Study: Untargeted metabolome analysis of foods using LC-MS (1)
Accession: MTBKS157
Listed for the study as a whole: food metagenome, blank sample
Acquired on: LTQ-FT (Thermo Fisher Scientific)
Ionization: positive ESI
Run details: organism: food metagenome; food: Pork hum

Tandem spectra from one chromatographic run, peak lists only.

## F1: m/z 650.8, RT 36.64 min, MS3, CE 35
strong (>30%): 583.0 620.8
medium (5-30%): 383.5 507.0 549.8 577.3 626.4 638.9 641.9
weak (<5%): 550.5 574.0 615.8 633.7 638.0

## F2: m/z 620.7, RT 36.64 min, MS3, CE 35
strong (>30%): 544.8 577.7 583.2 587.9 609.2 611.1
medium (5-30%): 288.8 328.7 355.4 365.9 423.2 442.3 487.6 519.5 520.3 546.2 554.4 563.7 578.7 595.4 606.1
weak (<5%): 521.2

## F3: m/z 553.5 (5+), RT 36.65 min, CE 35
strong (>30%): 520.7 650.7
medium (5-30%): 437.3 465.7 526.5 583.0 583.7 611.7 620.6 646.6 658.6 739.5 777.4 1955.8 1962.8 1977.9 1987.2 1989.6 1996.3 1997.4
weak (<5%): 435.4 740.1 1967.5

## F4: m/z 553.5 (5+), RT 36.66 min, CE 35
strong (>30%): 520.8 583.0 650.7
medium (5-30%): 437.5 465.8 517.3 526.6 583.8 611.5 620.6 646.6 658.6 739.7 1969.2 1975.3 1993.4 1995.4 1997.9 1999.6
weak (<5%): 777.3 1981.7

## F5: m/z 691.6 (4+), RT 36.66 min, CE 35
strong (>30%): 620.7 650.7 815.2 867.3
medium (5-30%): 583.0 646.4 647.1 658.7 777.6 905.6 1870.4 1900.6 1936.8 1947.0 1999.9
weak (<5%): 739.7 1992.5 1996.2 1998.4

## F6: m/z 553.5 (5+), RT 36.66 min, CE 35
strong (>30%): 583.1 650.6
medium (5-30%): 435.4 465.8 517.2 520.7 526.6 611.4 620.6 646.2 739.4 740.1 777.3 1866.2 1964.3 1966.2 1974.3 1991.8
weak (<5%): 494.3

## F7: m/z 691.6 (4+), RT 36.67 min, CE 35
strong (>30%): 620.7 650.7 867.3
medium (5-30%): 582.9 583.5 647.0 658.8 777.2 777.9 815.2 873.9 1961.5
weak (<5%): 1953.5 1985.7

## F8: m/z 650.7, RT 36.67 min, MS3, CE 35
strong (>30%): 582.9 620.7
medium (5-30%): 431.9 497.4 506.9 549.9 577.1 583.6 621.6 626.5 638.0 642.1
weak (<5%): 382.3 427.5 614.6 638.7

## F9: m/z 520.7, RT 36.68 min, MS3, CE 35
strong (>30%): 377.0 412.7 432.9 437.3 461.0 465.8 494.4
medium (5-30%): 185.2 304.6 354.2 370.8 383.4 410.3 419.0 419.9 426.5 427.2 428.0 464.3 489.5 497.3 512.3
weak (<5%): 340.9 421.9

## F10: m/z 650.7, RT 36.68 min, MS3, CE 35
strong (>30%): 583.1 620.7
medium (5-30%): 506.7 550.0 621.9 626.5 635.8
weak (<5%): 365.6 432.0 502.6 615.2 627.5 630.1 638.5

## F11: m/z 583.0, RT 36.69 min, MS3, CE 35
strong (>30%): 519.3 549.9 571.1 573.7
medium (5-30%): 210.9 294.3 302.6 351.0 365.4 383.2 388.2 394.1 408.0 431.7 489.2 507.2 508.1 511.2 520.5 521.1 521.9 526.4 530.4 540.4 544.0 551.5 564.9 566.6 571.8 572.8
weak (<5%): 373.0

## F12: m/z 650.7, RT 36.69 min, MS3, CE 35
strong (>30%): 582.9 620.6
medium (5-30%): 418.8 431.8 497.4 506.7 549.8 550.5 573.5 637.1 638.0 638.8 641.9
weak (<5%): 534.8 583.6 618.1

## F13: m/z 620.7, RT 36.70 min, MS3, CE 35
strong (>30%): 545.0 582.8 587.6 609.0 611.4
medium (5-30%): 282.3 365.4 454.7 461.3 501.5 519.5 521.0 549.5 558.5 572.0 576.5 578.2 583.8 606.0
weak (<5%): 414.0

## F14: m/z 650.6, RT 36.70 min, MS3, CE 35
strong (>30%): 549.9 582.9 620.6
medium (5-30%): 497.4 540.5 573.6 615.0 626.4 638.1 639.3
weak (<5%): 431.7 622.4

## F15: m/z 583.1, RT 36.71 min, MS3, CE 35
strong (>30%): 425.8 519.7 543.7 545.0 554.6 571.3 573.7
medium (5-30%): 211.9 351.4 355.2 382.4 431.8 455.5 462.3 469.7 483.5 486.8 491.6 497.9 500.4 506.8 526.1 539.4 540.2 541.0 547.6 549.7 562.2 563.3 567.4 568.2 572.3
weak (<5%): 501.8

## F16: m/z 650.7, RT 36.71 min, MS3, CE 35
strong (>30%): 550.0 582.8 583.4 620.7
medium (5-30%): 384.6 469.9 498.4 507.1 519.6 573.6 577.4 621.7 626.5 637.8 641.9
weak (<5%): 383.4 618.3

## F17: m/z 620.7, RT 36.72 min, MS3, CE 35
strong (>30%): 582.9 587.5 611.4
medium (5-30%): 355.2 365.4 481.0 491.6 501.2 508.0 540.7 563.9 576.6 588.2 589.6 600.1 601.1 604.9 605.9
weak (<5%): 454.5 544.0

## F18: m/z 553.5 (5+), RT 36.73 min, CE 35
strong (>30%): 583.1 650.7
medium (5-30%): 465.8 517.3 520.7 526.6 611.7 620.7 646.4 734.1 739.7 777.4 1861.3 1919.7 1962.2 1968.9 1998.5
weak (<5%): 437.4 701.7

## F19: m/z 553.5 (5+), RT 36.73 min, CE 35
strong (>30%): 583.1 650.7
medium (5-30%): 435.4 437.5 465.8 517.4 520.7 526.5 611.6 620.8 646.3 658.8 739.7 1904.8
weak (<5%): 579.3 647.1

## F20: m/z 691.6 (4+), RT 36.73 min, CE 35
strong (>30%): 620.6 650.7 815.1 867.3
medium (5-30%): 550.0 583.0 646.4 647.1 658.7 777.4 809.5 873.8 905.6 1865.9 1903.0 1975.0 1976.1
weak (<5%): 1969.6

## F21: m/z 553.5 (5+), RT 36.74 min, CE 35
strong (>30%): 583.1 650.6
medium (5-30%): 520.7 526.5 611.6 620.6 646.3 739.4 740.0 1976.0 1991.0 1991.8 1993.7 1997.7
weak (<5%): 517.4 734.1 777.4 1929.3 1952.2 1999.4

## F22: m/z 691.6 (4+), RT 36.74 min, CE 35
strong (>30%): 650.7
medium (5-30%): 549.9 582.8 583.4 620.6 621.3 646.3 647.0 658.7 777.5 814.9 815.6 867.4 905.6 1887.0 1939.3 1982.0
weak (<5%): 734.1 809.7 873.8 1941.2

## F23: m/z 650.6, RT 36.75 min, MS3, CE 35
strong (>30%): 550.0 583.0 620.7
medium (5-30%): 506.7 568.3 577.5 626.5 642.2
weak (<5%): 497.5 529.6 615.0 629.6 638.2

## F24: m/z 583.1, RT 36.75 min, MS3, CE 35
strong (>30%): 431.9 519.4 545.3 546.6 550.3 571.3 572.2 573.5
medium (5-30%): 339.2 343.2 382.6 394.9 426.1 454.2 457.0 485.2 506.6 512.0 520.4 526.1 540.1 548.0 551.4 563.1 564.5 567.8
weak (<5%): 226.1 491.6 566.4

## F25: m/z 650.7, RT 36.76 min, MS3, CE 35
strong (>30%): 549.9 583.0 620.7
medium (5-30%): 506.9 513.4 540.4 573.6 594.3 615.0 637.8 638.5
weak (<5%): 613.7 621.3 642.0

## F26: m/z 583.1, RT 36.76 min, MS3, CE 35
strong (>30%): 431.7 519.5 539.8 549.9 567.9 571.3 573.6
medium (5-30%): 225.9 365.5 382.1 426.2 483.7 491.1 501.1 503.6 507.2 545.0 546.5 550.8 551.4 555.0 559.0
weak (<5%): 355.2 500.4

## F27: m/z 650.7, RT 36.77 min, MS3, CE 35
strong (>30%): 582.9 620.8
medium (5-30%): 427.4 497.5 507.0 549.7 550.3 576.9 581.1 617.8 626.5 641.8
weak (<5%): 583.7 632.2 632.9 635.2 638.4

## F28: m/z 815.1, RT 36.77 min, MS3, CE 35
strong (>30%): 739.6 770.8 771.8 777.3 803.4
medium (5-30%): 349.7 357.3 558.4 563.5 584.2 597.0 604.8 647.1 657.4 672.0 695.5 703.9 713.2 728.4 736.9 742.1 744.5 746.1 753.3 757.9 759.7 762.0 764.3 766.3 782.2 797.5 804.6

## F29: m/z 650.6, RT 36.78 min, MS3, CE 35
strong (>30%): 582.8 620.6
medium (5-30%): 418.9 431.7 507.0 519.6 544.0 549.7 557.3 583.7 611.1 614.8 618.1 626.4 638.5 641.8
weak (<5%): 362.1 497.5 498.8 566.8 576.9

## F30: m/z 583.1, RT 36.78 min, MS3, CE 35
strong (>30%): 507.0 519.4 526.3 567.8 571.2 571.9 573.5
medium (5-30%): 231.4 327.2 338.4 341.4 355.2 422.4 426.1 453.1 456.0 475.5 478.5 510.2 521.5 532.5 545.4 549.8 554.2 555.0 562.1 564.0
weak (<5%): 382.5

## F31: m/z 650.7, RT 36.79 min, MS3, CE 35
strong (>30%): 583.1 620.7
medium (5-30%): 432.0 455.2 497.3 507.0 549.9 550.7 573.4 600.6 614.7 626.3 633.3 638.8
weak (<5%): 587.7 630.1 637.8

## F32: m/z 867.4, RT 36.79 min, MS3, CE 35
strong (>30%): 647.5 823.8 855.4 857.9
medium (5-30%): 299.2 347.4 358.2 436.2 502.4 544.5 574.4 609.5 638.6 639.6 660.5 667.7 678.1 702.7 729.6 730.5 740.3 741.8 749.0 783.9 810.6 818.7 825.3 834.7 847.4 849.9 852.1 853.7 856.1
weak (<5%): 354.9 407.6 497.6

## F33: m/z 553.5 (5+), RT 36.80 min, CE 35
strong (>30%): 520.8 583.4 650.8
medium (5-30%): 435.5 437.5 465.8 526.7 579.2 582.8 620.7 646.6 739.9 777.6 1880.0 1902.8 1923.8 1955.4 1957.7 1994.6
weak (<5%): 517.3 576.9 658.9 1857.1 1899.6 1984.8

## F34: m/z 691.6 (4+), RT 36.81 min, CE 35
strong (>30%): 620.6 650.6 1986.3
medium (5-30%): 582.9 646.3 651.5 658.7 739.6 777.3 815.1 867.1 873.9 905.6 1780.8 1875.1 1891.8 1962.1 1964.3 1977.4 1990.8 1998.6 1999.6
weak (<5%): 549.9 647.2 930.2 1972.6 1981.7

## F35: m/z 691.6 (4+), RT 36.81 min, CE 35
strong (>30%): 650.8 815.3
medium (5-30%): 583.1 620.8 646.6 658.8 777.7 867.3 873.9 905.6 1938.1 1967.3 1987.4
weak (<5%): 740.4 868.2 1965.4 1966.4

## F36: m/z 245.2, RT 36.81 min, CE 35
strong (>30%): 86.0 199.1 227.1
medium (5-30%): 132.0

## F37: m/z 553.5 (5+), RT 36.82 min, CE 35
strong (>30%): 520.9 583.3 650.8
medium (5-30%): 435.4 437.5 465.7 517.4 526.6 579.1 620.9 646.5 739.8 1956.9 1963.0 1964.9 1970.8 1971.5 1989.0 1990.0 1995.9 1997.2
weak (<5%): 494.3 658.9 662.5 1979.0

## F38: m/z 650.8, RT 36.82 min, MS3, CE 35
strong (>30%): 583.0 620.7
medium (5-30%): 507.0 549.8 567.7 583.7 634.9 642.4
weak (<5%): 418.9 573.4 598.2 621.5 638.5

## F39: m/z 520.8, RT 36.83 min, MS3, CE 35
strong (>30%): 362.4 412.8 426.2 437.4 458.7 465.7
medium (5-30%): 304.8 344.9 371.3 387.9 409.2 413.6 433.2 463.5 466.7 473.7 477.9 490.1 502.0 503.5
weak (<5%): 383.2

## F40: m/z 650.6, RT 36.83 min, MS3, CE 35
strong (>30%): 582.9 620.5
medium (5-30%): 506.8 547.9 550.0 573.7 577.5 588.0 638.0
weak (<5%): 270.3 431.7 619.5 626.6 635.8
